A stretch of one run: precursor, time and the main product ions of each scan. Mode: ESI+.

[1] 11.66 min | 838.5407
strong (>30%): 313.271 641.450
medium (5-30%): 173.116 229.141 275.198 293.209 303.133 403.221 467.369 541.362
weak (<5%): 155.105 239.235 247.107 311.175 314.275 385.211 605.474

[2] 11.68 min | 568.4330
strong (>30%): 178.157
medium (5-30%): 149.022
weak (<5%): 167.032

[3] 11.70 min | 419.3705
strong (>30%): 169.194 227.235 263.807 274.338 285.277 312.755 324.990 359.859 360.882 367.015 399.866 419.368
medium (5-30%): 119.998 144.049 152.806 160.185 259.832 381.794

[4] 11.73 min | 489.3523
strong (>30%): 489.351
medium (5-30%): 195.097
weak (<5%): 203.196 223.128 301.997 305.208 317.242 319.220 321.329 344.770 354.266 367.747 377.185 397.695 413.901 438.786 448.308 458.202

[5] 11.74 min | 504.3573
strong (>30%): 291.112 347.174 403.237 459.299
medium (5-30%): 194.114 235.050 247.129 248.132 283.261
weak (<5%): 191.930 193.142 193.199 195.968 255.902 275.269 352.947 375.169 398.795 436.428 438.678 448.185 463.318

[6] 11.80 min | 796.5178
strong (>30%): 313.271 634.463 796.525
medium (5-30%): 148.024 148.030 148.037 148.043 258.183 260.198 286.178 287.182 304.188 378.224 396.235
weak (<5%): 148.049 322.200 331.282 360.213 497.306 498.310 523.467 616.453

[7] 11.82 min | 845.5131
strong (>30%): 497.305 809.533 845.506
medium (5-30%): 669.414 695.431 709.445 789.506 791.519 807.517
weak (<5%): 313.271 335.216 413.175 453.207 553.295 681.415 683.430 697.443

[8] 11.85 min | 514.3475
strong (>30%): 514.346
medium (5-30%): 203.126 245.224 263.235
weak (<5%): 121.100 123.116 125.095 133.100 135.115 149.131 151.110 153.089 157.120 161.131 163.147 165.126 175.147 185.115 207.171 279.230 295.261 313.271

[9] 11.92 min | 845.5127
strong (>30%): 497.305 809.533 845.509
medium (5-30%): 335.216 553.294 683.429 695.429 791.523
weak (<5%): 313.271 669.414 709.445

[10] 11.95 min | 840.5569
strong (>30%): 313.271 625.455
medium (5-30%): 241.193 259.203 277.214 333.239 387.227 589.478 840.551
weak (<5%): 133.100 147.116 161.131 175.147 239.234 313.190 351.250 571.468

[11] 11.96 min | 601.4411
strong (>30%): 601.439
medium (5-30%): 291.190 305.206 319.221 333.237
weak (<5%): 335.217

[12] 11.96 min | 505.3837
strong (>30%): 505.383
medium (5-30%): 225.107
weak (<5%): 211.904 233.865 243.855 249.144 282.237 303.072 311.291 393.964 407.789 458.133 478.979

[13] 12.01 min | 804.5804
strong (>30%): 313.271 607.489
medium (5-30%): 249.219 277.214 351.250 369.261 589.477 804.571
weak (<5%): 123.116 133.100 227.125 229.141 231.208 259.204 295.224 314.275 467.371 483.364 497.381 507.400 526.729 563.768

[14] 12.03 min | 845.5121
strong (>30%): 809.533 845.509
medium (5-30%): 497.305 553.294 683.429 695.430 791.523
weak (<5%): 313.271 335.216 669.413

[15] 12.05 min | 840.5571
strong (>30%): 313.271 387.227 625.455
medium (5-30%): 259.203 277.214 333.240 589.479 840.548
weak (<5%): 133.100 147.116 161.131 175.147 231.209 241.193 313.191 351.250

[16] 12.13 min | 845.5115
strong (>30%): 809.533 845.505
medium (5-30%): 335.217 497.305 553.294 683.430 695.429 791.522
weak (<5%): 313.270 314.274 669.411 709.442 807.513

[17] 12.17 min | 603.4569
strong (>30%): 603.458
medium (5-30%): 333.237
weak (<5%): 239.981 243.223 291.190 293.206 305.207 309.203 319.150 319.222 323.217 331.223 337.233 347.180 347.218 351.248 357.420 419.201 478.484 573.451 585.730 601.434

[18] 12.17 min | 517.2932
strong (>30%): 517.292
medium (5-30%): 244.035
weak (<5%): 175.973 193.984 217.000 223.128 243.028 261.107 261.144 285.061 311.090 312.097

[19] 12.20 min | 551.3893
strong (>30%): 551.389
medium (5-30%): 148.031 148.038 148.044 239.123
weak (<5%): 148.013 148.019 148.025 148.051 148.057 252.744 259.126 263.888 295.150 313.272 328.092 335.252 367.163 386.972 397.410 472.075 534.688

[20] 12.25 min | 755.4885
strong (>30%): 755.487
medium (5-30%): 497.305
weak (<5%): 173.892 214.904 281.170 313.270 327.026 389.930 405.026 458.887 489.862 499.247 524.129 548.913 574.166 593.441 632.894 641.977 672.435 719.461 722.226 735.264

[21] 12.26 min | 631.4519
strong (>30%): 631.447
medium (5-30%): 291.190 585.443
weak (<5%): 157.811 195.096 257.127 263.719 319.185 319.220 333.235 347.180 350.354 375.209 395.758 403.224 423.242 442.245 459.163 459.338 466.882 563.346 571.139

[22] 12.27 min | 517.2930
strong (>30%): 517.292
medium (5-30%): 244.035
weak (<5%): 147.929 175.973 188.956 193.983 217.000 223.128 251.050 264.238 281.246 285.061 286.928 296.263 299.256 300.260 311.090 312.098 314.275 411.100 413.317 455.921

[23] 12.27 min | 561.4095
strong (>30%): 561.407
weak (<5%): 167.904 239.899 247.760 249.144 267.157 277.137 305.170 316.912 341.266 342.270 376.712 428.741 476.227 484.878 498.385 535.965

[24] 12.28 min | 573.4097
strong (>30%): 289.139 573.406
medium (5-30%): 292.193 317.169 320.225
weak (<5%): 158.122 180.827 216.238 236.159 242.069 276.153 323.916 355.693 427.523 428.146 435.357 476.811 493.936 494.208 560.866 565.647 569.685

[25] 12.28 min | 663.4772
strong (>30%): 663.475
medium (5-30%): 148.035 351.211 439.200 469.441 495.262 551.327 607.387
weak (<5%): 148.017 148.023 148.029 148.042 148.048 313.272 333.202 383.138 407.237 468.440 475.334 487.451 617.472 627.461

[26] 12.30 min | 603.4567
strong (>30%): 603.457
medium (5-30%): 291.190 333.238 337.231
weak (<5%): 161.156 293.205 305.207 307.186 309.201 319.149 319.222 323.216 347.180 347.217 351.248 378.050 393.941 430.294 474.432 550.413 565.139 599.038

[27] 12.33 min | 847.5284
strong (>30%): 497.305 811.549 847.519
medium (5-30%): 555.311 669.412 683.429 809.531
weak (<5%): 313.271 337.232 793.540

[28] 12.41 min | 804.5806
strong (>30%): 313.271 355.281
medium (5-30%): 253.214 277.214 351.250 482.454 589.479 607.489 766.507 768.523
weak (<5%): 135.116 153.125 235.204 257.245 295.224 368.934 369.261 467.371 497.377 500.462 507.399 755.398

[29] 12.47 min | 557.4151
strong (>30%): 291.191 557.414
weak (<5%): 371.225 372.228

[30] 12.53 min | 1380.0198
strong (>30%): 482.453 500.463
medium (5-30%): 216.194 266.282 284.292 464.443
weak (<5%): 483.456 672.500 690.511

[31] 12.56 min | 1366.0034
strong (>30%): 482.453 500.464
medium (5-30%): 216.194 266.282 284.292 464.443
weak (<5%): 483.457 672.500

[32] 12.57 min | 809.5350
strong (>30%): 809.533
medium (5-30%): 497.304
weak (<5%): 243.082 313.271 335.216 553.294 647.481

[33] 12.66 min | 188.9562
strong (>30%): 147.930 165.940 188.956
medium (5-30%): 146.083 148.086 148.094 160.098
weak (<5%): 124.914 147.090 159.090 174.114

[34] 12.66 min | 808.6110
strong (>30%): 313.271 355.281 593.510 611.520
medium (5-30%): 148.035 263.234 337.270 373.292
weak (<5%): 141.126 148.016 148.022 148.028 148.041 148.048 148.054 239.234 245.224 257.245 281.245 299.256 313.293 575.499

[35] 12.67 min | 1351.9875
strong (>30%): 482.453 500.463
medium (5-30%): 216.194 266.282 284.292 464.443 658.484
weak (<5%): 483.456 676.494

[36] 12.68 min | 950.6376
strong (>30%): 313.271 591.494
medium (5-30%): 183.136 279.229 353.266 950.624
weak (<5%): 153.126 169.157 233.224 251.235 261.219

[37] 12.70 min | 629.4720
strong (>30%): 629.471
medium (5-30%): 265.190 319.221 333.237
weak (<5%): 133.085 203.039 211.038 244.980 281.209 313.270 335.218 349.233 376.915 415.249 416.254 443.263 496.215 514.500 548.682 566.151 622.055 627.241

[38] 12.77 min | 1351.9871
strong (>30%): 482.453 500.464
medium (5-30%): 216.194 266.282 284.292 464.443 658.484
weak (<5%): 466.458 467.461 483.458 485.473 501.468 676.494

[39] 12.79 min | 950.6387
strong (>30%): 313.271 591.494
medium (5-30%): 183.136 251.235 279.230 353.266
weak (<5%): 153.126 261.219 710.130 715.133 735.879 839.251 928.813

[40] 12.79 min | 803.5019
strong (>30%): 767.523 803.500
medium (5-30%): 148.025 148.031 148.038 148.044 313.271 497.305 511.284 696.499
weak (<5%): 148.019 148.051 148.057 469.222 494.537 564.463 596.754 718.445 719.219 757.721 775.108 793.472

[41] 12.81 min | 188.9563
strong (>30%): 147.930 165.940 188.956
medium (5-30%): 146.083 148.086 148.094 160.098
weak (<5%): 121.087 124.914 147.090 159.090 174.114

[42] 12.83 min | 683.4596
strong (>30%): 647.481 683.456
medium (5-30%): 148.037 335.217 507.453 521.378 533.378
weak (<5%): 148.018 148.024 148.030 148.043 148.049 148.055 313.271 391.243 507.362 547.392 629.470

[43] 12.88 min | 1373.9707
strong (>30%): 698.476
medium (5-30%): 522.445
weak (<5%): 699.479

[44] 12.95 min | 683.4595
strong (>30%): 647.481 683.457
medium (5-30%): 335.217 391.242 521.377 533.378 629.471
weak (<5%): 148.032 148.039 313.271 507.364 507.454

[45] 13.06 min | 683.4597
strong (>30%): 647.481 683.455
medium (5-30%): 313.271 335.216 391.242 507.454 521.379 533.378 629.473
weak (<5%): 224.985 277.139 332.953 375.916 447.059 512.703 547.391 564.838 593.417 621.158 625.743 669.091 679.283

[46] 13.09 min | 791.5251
strong (>30%): 791.522
medium (5-30%): 497.305
weak (<5%): 264.859 268.109 302.022 313.218 313.271 314.274 317.205 350.957 437.341 466.788 523.321 535.284 611.986 629.469 642.088 696.563 723.543 755.067 757.201 764.970

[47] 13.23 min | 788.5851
strong (>30%): 313.271 591.494
medium (5-30%): 169.121 279.229 353.266 720.458
weak (<5%): 123.116 153.126 155.142

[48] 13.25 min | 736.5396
strong (>30%): 439.200 495.262 551.324 607.388 663.452
medium (5-30%): 148.019 148.026 148.032 148.038 148.044 148.051 152.037 234.146 345.197 383.138 391.816 412.046 570.133 599.258 631.429 656.441 736.545

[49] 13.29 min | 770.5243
strong (>30%): 148.035 439.201 495.262 551.324 607.387 663.450
medium (5-30%): 148.017 148.023 148.029 148.042 148.048 148.054 148.060 252.283 301.327 374.829 395.121 435.867 585.461 665.180 685.431 758.345

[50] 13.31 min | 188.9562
strong (>30%): 147.930 165.940 188.956
medium (5-30%): 124.914 146.082 148.086
weak (<5%): 121.088 147.091 148.028 148.034 148.041 148.047 148.094 159.090 160.098 174.114

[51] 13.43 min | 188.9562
strong (>30%): 147.930 165.940 188.956
medium (5-30%): 146.083 148.086
weak (<5%): 121.088 124.914 147.091 148.094 159.090 160.098 174.114

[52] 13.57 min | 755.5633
strong (>30%): 313.271
medium (5-30%): 245.224 337.271 575.499
weak (<5%): 123.116 164.062 239.234 263.235 271.332 305.303 323.671 339.989 400.721 479.342 540.233 547.056 572.723 579.207 683.529 687.266 709.847 729.150

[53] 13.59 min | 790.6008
strong (>30%): 313.271
medium (5-30%): 337.271 575.499 593.501
weak (<5%): 148.027 148.033 148.040 148.045 263.235 314.275 722.465 722.517

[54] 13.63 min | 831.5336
strong (>30%): 587.460 795.554 831.528
medium (5-30%): 497.304 539.315 605.466 813.474
weak (<5%): 313.270 321.237 349.232 793.537

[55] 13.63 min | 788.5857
strong (>30%): 313.271 591.494 720.459
medium (5-30%): 148.027 148.033 148.040 148.046 153.126 279.229 353.265
weak (<5%): 148.015 148.021 148.052 183.136 251.236 261.220 360.905 561.710 574.121 660.439 682.440 702.449

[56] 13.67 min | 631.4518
strong (>30%): 585.445
medium (5-30%): 148.025 148.030 148.037 291.190 319.222 563.465
weak (<5%): 148.018 148.043 148.049 148.055 223.204 251.199 266.227 313.272 331.222 341.267 375.212 375.247 504.283 527.245 590.260

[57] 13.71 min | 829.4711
strong (>30%): 603.455
medium (5-30%): 291.191 313.271 365.227 829.471
weak (<5%): 314.274 347.216 353.262 579.277 591.240

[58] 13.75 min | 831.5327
strong (>30%): 587.460 795.554 831.532
medium (5-30%): 497.305 539.315 603.455 605.464 813.474
weak (<5%): 291.190 313.271 321.238 349.232 353.264 575.244 604.458

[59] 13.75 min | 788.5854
strong (>30%): 313.271 591.494 720.458
medium (5-30%): 233.224 353.266
weak (<5%): 121.100 135.116 148.031 148.038 149.131 167.141 243.208 261.219 279.229 702.448 747.482

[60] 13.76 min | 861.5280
strong (>30%): 793.538
medium (5-30%): 497.304 537.298
weak (<5%): 299.069 313.271 319.222 341.204 615.491 617.497 635.443 815.518 843.506

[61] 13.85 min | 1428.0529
strong (>30%): 710.512 740.523
medium (5-30%): 313.271
weak (<5%): 232.036 305.994 386.811 429.813 534.483 576.181 650.283 654.966 741.523 754.593 936.936 961.236 978.753 1161.171 1221.531 1318.791 1333.792 1384.199 1393.562

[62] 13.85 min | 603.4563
strong (>30%): 603.455
medium (5-30%): 291.191 313.271 377.263
weak (<5%): 199.998 213.888 232.926 239.234 264.966 282.976 289.984 310.725 347.216 409.654 428.179 455.107 511.023 525.647 577.230 585.266 593.226 598.178

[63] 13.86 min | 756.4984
strong (>30%): 148.032 148.039 282.977 313.271 593.226 736.463 756.498
medium (5-30%): 148.019 148.025 148.046 148.053 239.235 314.274 325.165 325.234 330.246 475.323 577.234 595.240 619.240 697.436 751.529

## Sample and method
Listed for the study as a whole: Synechococcus, environmental samples
MS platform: Orbitrap Fusion
Study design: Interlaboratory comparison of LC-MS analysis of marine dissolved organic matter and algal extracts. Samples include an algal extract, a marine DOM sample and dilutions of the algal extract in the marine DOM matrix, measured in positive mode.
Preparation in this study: Solid-phase extraction (PPL) of marine DOM; LC-MS/MS in positive mode on an Orbitrap Fusion.
Material: algal extract
Method: positive mode MS2, Orbitrap Fusion
Project: DOM Interlab-LCMS 2021 - lab20
